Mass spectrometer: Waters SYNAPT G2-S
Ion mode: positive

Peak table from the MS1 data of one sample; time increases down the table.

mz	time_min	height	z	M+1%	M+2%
527.243	21.22	3.2e2	-	-	-
320.715	21.22	2.7e2	-	-	-
299.164	21.28	3.1e2	-	-	-
441.297	21.28	3.1e2	-	-	-
325.209	21.28	2.7e2	-	-	-
267.998	21.28	2.6e2	-	-	-
178.144	21.36	8.9e2	-	-	-
497.238	21.36	6.3e2	-	-	-
341.353	21.36	5.8e2	-	-	-
764.217	21.36	5.4e2	-	-	-
327.196	21.36	4.8e2	-	-	-
673.339	21.36	4.7e2	-	-	-
782.716	21.36	4.4e2	-	-	-
505.103	21.36	3.9e2	-	-	-
804.226	21.36	3.8e2	-	-	-
768.700	21.36	3.0e2	-	-	-
357.069	21.42	6.9e2	-	-	-
608.386	21.42	4.6e2	-	-	-
224.128	21.42	4.4e2	-	-	-
629.313	21.42	4.4e2	-	-	-
665.460	21.42	3.9e2	-	-	-
693.187	21.42	3.7e2	-	-	-
680.476	21.42	3.3e2	-	-	-
348.185	21.42	2.6e2	-	-	-
166.109	21.42	2.5e2	-	-	-
817.656	21.42	2.5e2	-	-	-
222.170	21.48	6.6e2	-	-	-
796.733	21.48	6.0e2	-	-	-
381.108	21.48	5.0e2	-	-	-
611.354	21.48	4.8e2	-	-	-
290.174	21.48	4.8e2	-	-	-
207.186	21.48	4.4e2	-	-	-
848.769	21.48	4.2e2	-	-	-
162.091	21.48	3.7e2	-	-	-
787.607	21.48	3.5e2	-	-	-
517.345	21.48	3.5e2	-	-	-
590.423	21.48	3.4e2	-	-	-
729.221	21.48	3.3e2	-	-	-
709.441	21.48	3.0e2	-	-	-
220.168	21.48	2.6e2	-	-	-
381.249	21.48	2.5e2	-	-	-
228.100	21.48	2.3e2	-	-	-
607.398	21.48	2.2e2	-	-	-
708.129	21.56	9.9e2	-	-	-
173.079	21.56	5.2e2	-	-	-
226.143	21.56	4.7e2	-	-	-
365.136	21.56	4.7e2	-	-	-
224.165	21.56	3.4e2	-	-	-
170.117	21.56	3.1e2	-	-	-
805.416	21.56	2.8e2	-	-	-
369.427	21.56	2.7e2	-	-	-
780.163	21.61	8.0e2	-	-	-
723.505	21.61	5.2e2	-	-	-
234.185	21.61	4.3e2	-	-	-
694.179	21.61	3.5e2	-	-	-
389.250	21.61	3.5e2	-	-	-
520.328	21.61	3.2e2	-	-	-
170.166	21.61	3.2e2	-	-	-
429.235	21.69	8.3e2	-	-	-
308.188	21.69	5.7e2	-	-	-
822.751	21.69	5.7e2	-	-	-
837.221	21.69	4.6e2	-	-	-
237.192	21.69	4.5e2	-	-	-
539.163	21.69	3.6e2	-	-	-
319.283	21.69	3.3e2	-	-	-
125.083	21.69	2.8e2	-	-	-
473.325	21.75	4.0e2	-	-	-
332.212	21.75	2.8e2	-	-	-
753.468	21.75	2.5e2	-	-	-
804.255	21.83	4.7e2	-	-	-
212.165	21.83	4.0e2	-	-	-
763.228	21.83	3.5e2	-	-	-
134.069	21.83	3.4e2	-	-	-
834.751	21.83	2.8e2	-	-	-
224.131	21.83	2.5e2	-	-	-
665.419	21.89	4.9e2	-	-	-
479.276	21.89	4.7e2	-	-	-
805.234	21.89	3.6e2	-	-	-
313.320	21.89	3.4e2	-	-	-
519.133	21.89	3.3e2	-	-	-
324.324	21.89	3.3e2	-	-	-
149.096	21.89	2.9e2	-	-	-
438.344	21.89	2.7e2	-	-	-
849.771	21.95	4.3e2	-	-	-
792.667	21.95	2.1e2	-	-	-
357.012	22.03	3.6e2	-	-	-
632.115	22.03	3.3e2	-	-	-
175.147	22.03	3.0e2	-	-	-
283.264	22.03	2.9e2	-	-	-
137.097	22.03	2.8e2	-	-	-
278.109	22.09	4.7e2	-	-	-
489.054	22.09	4.2e2	-	-	-
400.982	22.09	4.0e2	-	-	-
815.650	22.09	2.7e2	-	-	-
358.043	22.09	2.6e2	-	-	-
164.108	22.09	2.4e2	-	-	-
297.047	22.17	5.0e2	-	-	-
727.236	22.17	4.8e2	-	-	-
237.159	22.17	4.2e2	-	-	-
655.374	22.17	3.6e2	-	-	-
